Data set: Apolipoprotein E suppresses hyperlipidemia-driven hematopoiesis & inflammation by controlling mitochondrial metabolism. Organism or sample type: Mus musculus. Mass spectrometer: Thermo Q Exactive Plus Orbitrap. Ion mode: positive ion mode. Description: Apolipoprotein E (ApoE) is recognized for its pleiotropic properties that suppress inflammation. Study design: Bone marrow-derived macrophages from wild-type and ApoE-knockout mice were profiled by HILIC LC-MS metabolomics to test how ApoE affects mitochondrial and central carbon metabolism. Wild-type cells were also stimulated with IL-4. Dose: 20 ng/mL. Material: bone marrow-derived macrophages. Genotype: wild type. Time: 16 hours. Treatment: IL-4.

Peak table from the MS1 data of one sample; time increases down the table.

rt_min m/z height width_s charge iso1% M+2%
9.50 105.0459 1.0e6 44 - - -
9.50 871.9936 9.0e5 39 2 74 -
9.50 269.1664 6.7e5 44 - - -
9.50 64.0216 6.6e5 15 - - -
9.50 831.4920 5.9e5 37 - - -
9.50 269.0480 5.7e5 16 - - -
9.50 844.5213 4.0e5 42 - - -
9.50 105.0546 3.2e5 34 - - -
9.50 80.0006 2.5e5 28 - - -
9.50 123.0028 1.6e5 11 - - -
9.52 186.9840 1.5e6 46 - - -
9.52 626.9861 4.9e5 11 - - -
9.52 354.0087 4.4e5 86 - - -
9.52 164.0294 2.6e5 39 - - -
9.55 105.0389 9.6e5 46 - - -
9.55 186.9649 6.1e5 11 - - -
9.55 149.2512 2.1e5 49 - - -
9.58 104.9528 5.4e5 34 - - -
9.58 846.0257 3.4e5 72 - - -
9.58 75.5564 2.5e5 52 - - -
9.58 746.9993 2.5e5 21 - - -
9.58 70.8889 1.7e5 13 - - -
9.60 851.0034 7.1e5 47 - - -
9.60 104.9990 6.0e5 21 - - -
9.60 756.9749 3.2e5 18 - - -
9.60 392.0278 2.4e5 20 - - -
9.63 728.0100 1.1e6 20 - - -
9.63 811.0123 3.3e5 16 - - -
9.63 867.5168 3.3e5 15 - - -
9.63 696.9873 2.2e5 13 - - -
9.63 84.6679 1.4e5 10 - - -
9.66 769.0010 7.3e5 49 2 61 -
9.66 64.0218 5.2e5 13 - - -
9.66 785.5141 5.0e5 18 - - -
9.66 851.5053 3.2e5 13 - - -
9.69 155.9867 3.3e5 15 - - -
9.69 647.0109 2.9e5 13 - - -
9.71 826.5152 3.7e5 11 - - -
9.71 350.9251 2.8e5 26 - - -
9.74 734.5272 1.0e6 16 - - -
9.74 810.0068 1.0e6 31 - - -
9.74 187.0452 9.2e5 147 - - -
9.74 857.5303 7.0e5 21 - - -
9.74 229.1409 5.0e5 91 - - -
9.74 653.0259 3.7e5 16 - - -
9.74 662.5095 3.2e5 16 - - -
9.74 105.0825 3.0e5 54 - - -
9.74 176.0296 2.1e5 11 - - -
9.74 64.2553 1.9e5 15 - - -
9.77 775.5280 1.4e6 15 - - -
9.77 646.0085 1.4e6 16 - - -
9.77 110.0270 1.3e6 18 - - -
9.77 693.5251 1.2e6 16 2 43 -
9.77 652.5247 1.0e6 16 - - -
9.77 175.0452 9.3e5 16 - - -
9.77 195.0176 5.6e5 16 - - -
9.77 686.9984 4.9e5 29 - - -
9.77 776.0289 4.9e5 15 - - -
9.77 817.0302 4.8e5 16 - - -
9.77 327.0515 4.4e5 11 - - -
9.77 244.0526 3.5e5 29 - - -
9.77 72.0808 3.2e5 23 - - -
9.77 640.4968 3.0e5 18 - - -
9.77 351.2448 2.9e5 49 - - -
9.77 91.0583 2.7e5 20 - - -
9.77 271.0681 2.6e5 10 - - -
9.77 60.4470 2.0e5 8 - - -
9.80 310.0567 1.7e6 8 - - -
9.80 332.0385 1.7e6 10 - - -
9.80 414.0413 1.3e6 10 - - -
9.80 64.0135 9.7e5 7 - - -
9.80 496.0449 8.9e5 10 - - -
9.80 149.9927 7.9e5 16 - - -
9.80 201.0717 7.7e5 16 - - -
9.80 755.5361 7.0e5 7 - - -
9.80 578.0472 6.4e5 8 - - -
9.80 202.0664 6.1e5 16 - - -
9.80 146.0128 5.3e5 47 - - -
9.80 660.0501 5.1e5 10 - - -
9.80 632.5335 5.0e5 16 - - -
9.80 217.0671 4.7e5 16 - - -
9.80 892.0084 4.4e5 28 - - -
9.80 491.0575 4.3e5 7 - - -
9.80 837.5399 3.4e5 18 - - -
9.80 287.0706 3.3e5 8 - - -
9.80 655.0627 3.2e5 10 - - -
9.80 570.5218 3.1e5 13 - - -
9.80 231.9958 3.1e5 16 - - -
9.80 171.1492 2.9e5 41 - - -
9.80 429.0260 2.5e5 8 - - -
9.80 558.4956 2.2e5 8 - - -
9.82 266.0974 1.7e6 16 - - -
9.82 750.0598 1.1e6 16 1 23 -
9.82 288.0749 7.9e5 10 - - -
9.82 611.5222 5.4e5 16 - - -
9.82 268.9704 5.2e5 42 - - -
9.82 369.0727 4.2e5 7 - - -
9.82 195.0852 3.5e5 13 - - -
9.82 105.0013 3.4e5 11 - - -
9.82 409.0541 3.2e5 8 - - -
9.82 266.9515 3.2e5 31 - - -
9.82 236.0616 3.0e5 13 - - -
9.82 560.0072 2.8e5 10 - - -
9.82 533.0803 2.0e5 10 - - -
9.82 63.9622 1.6e5 11 - - -
9.85 104.9960 1.8e6 59 - - -
9.85 858.9912 9.8e5 39 - - -
9.85 192.0146 9.8e5 16 - - -
9.85 816.5286 8.8e5 16 - - -
9.85 313.9988 8.5e5 15 - - -
9.85 735.0278 5.2e5 15 - - -
9.85 282.0717 5.0e5 15 - - -
9.85 177.0745 4.3e5 15 - - -
9.85 695.9890 4.0e5 55 - - -
9.85 673.5335 4.0e5 15 - - -
9.85 348.1004 4.0e5 15 - - -
9.85 591.5317 3.8e5 8 - - -
9.85 396.0015 3.5e5 15 - - -
9.85 478.0049 3.2e5 11 - - -
9.85 155.0556 3.0e5 13 - - -
9.85 430.1031 2.8e5 10 - - -
9.85 131.0816 2.7e5 18 - - -
9.85 166.0169 2.3e5 16 - - -
9.88 586.0556 1.7e6 18 1 21 -
9.88 668.0583 1.3e6 18 - - -
9.88 832.0627 8.0e5 15 1 29 -
9.88 714.5357 6.1e5 16 - - -
9.88 796.5383 4.3e5 16 - - -
9.88 300.9464 3.8e5 38 - - -
9.88 858.0307 3.5e5 20 - - -
9.88 161.9928 2.1e5 36 - - -
9.90 78.0314 8.1e5 72 - - -
9.90 172.0307 5.3e5 18 - - -
9.90 122.9643 4.0e5 49 - - -
9.90 271.0625 3.7e5 21 - - -
9.90 356.0203 3.3e5 15 - - -
9.90 90.9766 3.3e5 83 - - -
9.90 266.9579 3.1e5 20 - - -
9.90 728.5022 3.0e5 31 - - -
9.90 260.9284 2.9e5 34 - - -
9.90 152.0221 2.6e5 16 - - -
9.93 350.9833 1.7e6 143 - - -
9.93 656.0470 1.6e6 15 1 20 -
9.93 820.0522 1.3e6 11 - - -
9.93 738.0495 1.2e6 15 1 27 -
9.93 120.0655 1.2e6 13 - - -
9.93 432.9798 7.8e5 28 - - -
9.93 104.9980 6.2e5 31 - - -
9.93 180.0035 4.1e5 11 - - -
9.93 790.5329 3.9e5 11 - - -
9.93 872.5356 3.4e5 8 - - -
9.93 318.0647 3.0e5 15 - - -
9.96 187.0901 7.8e5 20 - - -
9.96 105.0330 6.4e5 64 - - -
9.96 268.9456 5.4e5 15 - - -
9.96 667.5296 3.8e5 15 - - -
9.96 351.2503 3.8e5 41 - - -
9.96 119.0579 3.1e5 86 - - -
9.96 218.9432 3.1e5 29 - - -
9.96 344.0090 2.4e5 10 - - -
9.96 98.0576 2.3e5 11 - - -
9.99 776.9888 1.6e6 47 1 26 -
9.99 449.9818 8.5e5 49 - - -
9.99 450.9770 5.8e5 39 - - -
9.99 810.5041 4.8e5 39 - - -
9.99 708.5296 4.3e5 13 - - -
9.99 626.9861 3.8e5 28 - - -
9.99 831.5339 3.1e5 11 - - -
9.99 105.0543 2.2e5 23 - - -
9.99 130.0862 2.1e5 20 - - -
10.01 269.0180 1.1e6 106 - - -
10.01 67.2485 9.0e5 70 - - -
10.01 433.0290 8.8e5 29 - - -
10.01 515.0387 7.1e5 16 - - -
10.01 105.0045 5.0e5 34 - - -
10.01 749.5307 3.9e5 13 - - -
10.01 859.9934 2.5e5 8 - - -
10.01 582.9944 2.3e5 23 - - -
10.01 75.5562 1.9e5 29 - - -
10.01 490.0364 1.8e5 8 - - -
10.04 351.0194 1.1e6 31 - - -
10.04 613.9866 5.8e5 51 1 54 -
10.04 162.0249 5.3e5 18 - - -
10.04 309.0295 4.4e5 8 - - -
10.04 679.0707 3.5e5 8 - - -
10.04 205.0445 3.1e5 7 - - -
10.04 432.6665 3.0e5 21 - - -
10.04 227.0264 2.6e5 7 - - -
10.04 160.0344 2.5e5 31 - - -
10.04 120.9631 1.9e5 20 - - -
10.04 187.0639 1.8e5 13 - - -
10.07 286.9702 1.3e6 52 - - -
10.07 140.0430 5.5e5 16 - - -
10.07 207.1593 3.2e5 34 - - -
10.07 756.9737 3.0e5 21 - - -
10.07 715.9745 2.9e5 13 - - -
10.07 382.9489 2.4e5 38 - - -
10.07 463.0153 2.4e5 11 - - -
10.09 204.9674 9.1e5 44 - - -
10.09 731.9948 4.4e5 20 - - -
10.09 813.9965 3.4e5 20 - - -
10.12 350.9788 1.8e6 145 - - -
10.12 269.0221 7.4e5 39 - - -
10.12 269.1613 6.8e5 10 - - -
10.12 351.0364 3.6e5 16 - - -
10.12 173.0299 3.5e5 15 - - -
10.12 118.0610 3.3e5 15 - - -
10.12 159.1127 2.8e5 18 - - -
10.12 268.9621 2.6e5 34 - - -
10.12 326.0307 2.5e5 10 - - -
10.12 516.9906 2.4e5 10 - - -
10.12 811.0018 2.3e5 8 - - -
10.12 149.2511 1.7e5 13 - - -
10.15 351.2446 3.2e5 11 - - -
10.15 409.1616 3.1e5 86 - - -
10.15 363.0010 2.6e5 7 - - -
10.15 595.9734 1.9e5 13 - - -
10.18 436.0805 5.2e5 8 - - -
10.18 474.0061 4.2e5 21 - - -
10.18 129.0658 3.3e5 18 - - -
10.18 518.0826 3.1e5 11 - - -
10.18 392.0271 2.5e5 23 - - -
10.20 545.0372 5.2e5 18 - - -
10.20 727.5195 5.2e5 13 - - -
10.20 354.0769 5.1e5 11 - - -
10.20 64.0099 4.1e5 28 - - -
10.23 708.0384 1.7e6 16 1 18 -
10.23 186.8995 8.0e5 80 - - -
10.23 567.9892 7.4e5 10 - - -
10.23 872.0432 7.2e5 16 1 26 -
10.23 775.5273 5.7e5 10 - - -
10.23 268.9463 4.5e5 28 - - -
10.23 686.5170 4.0e5 16 - - -
10.23 645.5174 3.7e5 10 - - -
10.23 350.7551 3.6e5 143 - - -
10.23 332.0954 2.9e5 8 - - -
10.23 850.5214 2.8e5 15 - - -
10.23 149.9927 2.6e5 10 - - -
10.26 694.0236 1.6e6 15 1 14 -
10.26 734.5260 5.9e5 13 - - -
10.26 596.9601 4.1e5 13 - - -
10.26 768.5196 3.9e5 15 - - -
10.26 604.5155 3.4e5 11 - - -
10.26 582.9947 3.1e5 10 - - -
10.26 251.0327 2.9e5 41 - - -
10.28 809.5216 4.5e5 10 - - -
10.28 857.5303 3.8e5 13 - - -
10.31 776.0259 1.5e6 15 1 20 -
10.31 858.0286 1.3e6 11 1 19 -
10.31 790.0414 1.3e6 16 1 25 -
10.31 60.0446 5.7e5 78 - - -
10.31 463.0345 5.4e5 16 - - -
10.31 652.5241 4.1e5 15 - - -
10.31 816.5283 3.7e5 18 - - -
10.31 161.0297 2.5e5 15 - - -
10.34 391.1215 5.9e5 8 - - -
10.34 146.0130 5.3e5 20 - - -
10.37 378.0688 1.3e6 20 - - -
10.37 191.0290 5.7e5 7 - - -
10.37 295.0143 5.6e5 8 - - -
10.37 213.0108 5.2e5 7 - - -
10.37 146.0248 3.8e5 11 - - -
10.37 377.0170 3.6e5 7 - - -
10.37 548.0791 3.4e5 7 - - -
10.37 466.0760 2.1e5 11 - - -
10.37 79.0290 1.6e5 23 - - -
10.39 148.0344 9.3e5 15 - - -
10.39 563.5777 6.0e5 11 - - -
10.39 289.0177 4.4e5 15 - - -
10.39 64.0102 4.3e5 20 - - -
10.39 192.0376 3.2e5 10 - - -
10.39 384.0749 2.9e5 15 - - -
10.39 275.0485 2.0e5 13 - - -
10.42 104.0707 9.1e5 20 - - -
10.42 230.0376 6.2e5 13 - - -
10.42 312.0402 5.7e5 13 - - -
10.42 553.1689 5.3e5 15 - - -
10.42 560.0522 3.7e5 11 - - -
10.45 804.0384 1.4e6 15 2 56 -
10.45 441.0942 1.3e6 11 - - -
10.45 642.0565 1.0e6 8 2 41 -
10.45 612.1482 8.1e5 11 - - -
10.45 640.5350 8.0e5 13 - - -
10.45 359.0910 7.8e5 13 - - -
10.45 687.1035 7.7e5 13 - - -
10.45 722.5381 7.6e5 15 - - -
10.45 710.0091 7.0e5 15 - - -
10.45 845.5410 6.3e5 13 - - -
10.45 769.1051 6.2e5 10 - - -
10.45 806.0624 5.7e5 10 - - -
10.45 408.6433 5.6e5 8 - - -
10.45 105.0049 5.2e5 24 - - -
10.45 851.1059 4.9e5 7 - - -
10.45 464.1169 4.3e5 11 - - -
10.45 434.9847 4.3e5 34 - - -
10.45 394.0433 3.7e5 13 - - -
10.45 776.1529 3.7e5 8 - - -
10.45 833.0134 3.7e5 11 - - -
10.45 768.5832 3.5e5 7 - - -
10.45 476.0464 3.4e5 10 - - -
10.45 105.4951 2.8e5 23 - - -
10.45 460.0721 2.5e5 13 - - -
10.47 619.1966 1.5e6 11 1 24 -
10.47 763.0360 1.5e6 10 2 62 -
10.47 772.1087 1.4e6 13 1 32 -
10.47 681.0356 1.3e6 10 2 71 -
10.47 602.5572 1.1e6 13 2 81 -
10.47 599.0344 1.0e6 10 2 47 -
10.47 232.0667 1.0e6 15 - - -
10.47 605.1005 9.8e5 11 - - -
10.47 854.1109 9.7e5 13 1 27 -
10.47 530.1464 8.9e5 13 - - -
10.47 207.2069 8.9e5 11 - - -
10.47 523.0973 8.6e5 13 - - -
10.47 558.0311 8.5e5 16 - - -
10.47 561.5553 8.1e5 11 - - -
10.47 669.0077 7.6e5 13 2 54 -
10.47 724.0595 7.3e5 11 - - -
10.47 207.0142 6.5e5 18 - - -
10.47 449.6452 6.2e5 11 2 58 -
10.47 643.5582 6.1e5 18 - - -
10.47 302.0740 6.0e5 10 - - -
10.47 266.9558 5.6e5 13 - - -
10.47 701.1983 5.4e5 8 - - -
10.47 751.0098 5.3e5 11 - - -
10.47 694.1507 5.2e5 11 - - -
10.47 628.0070 4.9e5 18 - - -
10.47 171.0764 4.5e5 10 - - -
10.47 371.0202 4.5e5 15 - - -
10.47 185.8109 4.4e5 10 - - -
10.47 522.5768 4.2e5 8 - - -
10.47 851.0029 4.1e5 29 - - -
10.47 517.0315 3.9e5 16 - - -
10.47 886.5419 3.8e5 15 - - -
10.47 224.1855 3.2e5 78 - - -
10.47 848.5644 2.7e5 11 - - -
10.47 66.7830 2.3e5 7 - - -
10.47 551.3313 1.5e5 15 - - -
10.50 587.0064 8.3e5 13 - - -
10.50 886.0414 7.2e5 16 - - -
10.50 104.9516 6.9e5 75 - - -
10.50 684.5589 6.7e5 13 - - -
10.50 725.5611 6.4e5 11 2 67 -
10.50 221.0187 6.3e5 13 - - -
10.50 280.0760 5.8e5 11 - - -
10.50 604.5795 5.8e5 8 - - -
10.50 765.5600 4.1e5 10 - - -
10.50 645.5799 4.0e5 10 2 83 -
10.50 807.5630 4.0e5 13 - - -
10.50 173.0783 1.5e5 18 - - -
10.53 168.0996 7.7e5 13 - - -
10.53 766.5607 6.7e5 15 2 82 -
10.53 520.5543 6.7e5 16 2 88 -
10.53 105.0328 6.3e5 24 - - -
10.53 64.0209 4.4e5 13 - - -
10.53 806.5625 4.0e5 11 - - -
10.56 156.0768 6.7e5 20 - - -
10.56 792.0118 4.7e5 15 - - -
10.56 186.9697 3.2e5 21 - - -
10.56 202.1805 2.5e5 15 - - -
10.58 232.0166 1.5e6 16 - - -
10.58 177.0135 1.1e6 8 - - -
10.58 64.0138 9.5e5 20 - - -
10.58 280.9980 9.2e5 10 - - -
10.58 363.0012 7.9e5 7 - - -
10.58 198.9956 7.0e5 8 - - -
10.58 63.9967 6.9e5 60 - - -
10.58 724.0322 6.5e5 18 - - -
10.58 445.0047 5.0e5 10 - - -
10.58 364.0466 4.2e5 16 - - -
10.58 104.4934 3.1e5 54 - - -
10.58 528.0533 2.8e5 15 - - -
10.58 72.0808 2.7e5 37 - - -
10.61 676.9962 1.5e6 10 - - -
10.61 758.9992 1.3e6 8 1 68 -
10.61 396.0228 1.3e6 16 - - -
10.61 841.0022 1.0e6 13 1 78 -
10.61 637.0035 8.1e5 10 - - -
10.61 719.0051 7.2e5 10 - - -
10.61 204.0243 6.8e5 8 - - -
10.61 188.1845 5.1e5 28 - - -
10.61 527.0073 3.1e5 7 - - -
10.64 678.0040 1.1e6 8 - - -
10.64 642.0309 6.0e5 16 - - -
10.64 806.0366 5.4e5 11 - - -
10.64 801.0077 5.1e5 7 - - -
10.64 282.0438 4.6e5 13 - - -
10.64 177.0248 4.1e5 10 - - -
10.66 478.0260 1.2e6 15 - - -
10.66 626.4859 9.9e5 28 - - -
10.66 266.9648 6.9e5 20 - - -
10.66 178.0589 4.6e5 15 - - -
10.66 831.4926 4.5e5 42 - - -
10.66 409.9628 3.1e5 28 - - -
10.66 101.0710 2.1e5 23 - - -
10.66 79.0291 1.6e5 10 - - -
10.69 789.9897 1.3e6 33 - - -
10.69 560.0286 9.1e5 16 - - -
10.69 200.0409 7.4e5 24 - - -
10.69 350.9723 6.2e5 139 - - -
